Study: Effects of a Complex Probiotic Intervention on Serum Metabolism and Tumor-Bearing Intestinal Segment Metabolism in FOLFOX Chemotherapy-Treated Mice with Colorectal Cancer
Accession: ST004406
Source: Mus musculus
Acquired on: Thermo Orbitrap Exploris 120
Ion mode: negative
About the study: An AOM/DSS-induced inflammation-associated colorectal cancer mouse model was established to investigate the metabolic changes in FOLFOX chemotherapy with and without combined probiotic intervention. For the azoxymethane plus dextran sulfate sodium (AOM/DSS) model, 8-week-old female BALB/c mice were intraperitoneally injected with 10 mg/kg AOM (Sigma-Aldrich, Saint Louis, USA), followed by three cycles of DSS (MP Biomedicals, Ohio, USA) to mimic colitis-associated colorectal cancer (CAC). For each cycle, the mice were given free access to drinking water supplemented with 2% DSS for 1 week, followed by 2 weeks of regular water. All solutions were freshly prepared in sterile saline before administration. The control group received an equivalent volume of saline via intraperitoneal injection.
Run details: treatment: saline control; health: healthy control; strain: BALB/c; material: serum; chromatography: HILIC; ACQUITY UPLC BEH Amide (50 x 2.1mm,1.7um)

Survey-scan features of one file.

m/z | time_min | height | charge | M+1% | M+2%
580.903 | 3.47 | 6.9e4 | - | - | -
634.895 | 3.47 | 6.7e4 | - | - | -
132.868 | 3.47 | 5.3e4 | - | - | -
188.939 | 3.47 | 4.9e4 | - | - | -
321.146 | 3.47 | 4.0e4 | - | - | -
846.823 | 3.47 | 2.9e4 | - | - | -
201.025 | 3.48 | 2.1e5 | - | - | -
194.905 | 3.48 | 1.0e5 | - | - | -
528.931 | 3.48 | 8.6e4 | - | - | -
822.861 | 3.48 | 7.7e4 | - | - | -
781.861 | 3.48 | 7.0e4 | - | - | -
707.872 | 3.48 | 6.3e4 | - | - | -
613.890 | 3.48 | 6.0e4 | - | - | -
126.904 | 3.48 | 4.6e4 | - | - | -
981.807 | 3.48 | 4.5e4 | - | - | -
262.954 | 3.48 | 4.5e4 | - | - | -
1075.794 | 3.48 | 3.7e4 | - | - | -
498.900 | 3.48 | 3.4e4 | - | - | -
331.958 | 3.48 | 3.2e4 | - | - | -
337.093 | 3.49 | 2.1e5 | - | - | -
309.279 | 3.49 | 3.4e4 | - | - | -
854.844 | 3.49 | 3.1e4 | - | - | -
164.977 | 3.50 | 4.6e4 | - | - | -
147.962 | 3.50 | 4.1e4 | - | - | -
336.097 | 3.50 | 4.0e4 | - | - | -
127.897 | 3.50 | 2.6e4 | - | - | -
766.416 | 3.50 | 2.3e4 | - | - | -
368.062 | 3.51 | 8.3e5 | - | - | -
239.076 | 3.51 | 5.4e5 | - | - | -
450.065 | 3.51 | 2.8e5 | - | - | -
166.017 | 3.51 | 1.8e5 | - | - | -
146.958 | 3.51 | 3.6e4 | - | - | -
180.059 | 3.51 | 2.7e4 | - | - | -
485.067 | 3.51 | 2.0e4 | - | - | -
173.092 | 3.53 | 7.6e4 | - | - | -
650.898 | 3.53 | 2.0e4 | - | - | -
121.029 | 3.54 | 3.6e5 | - | - | -
249.996 | 3.54 | 3.3e5 | - | - | -
341.108 | 3.54 | 3.2e5 | - | - | -
401.129 | 3.54 | 1.1e5 | - | - | -
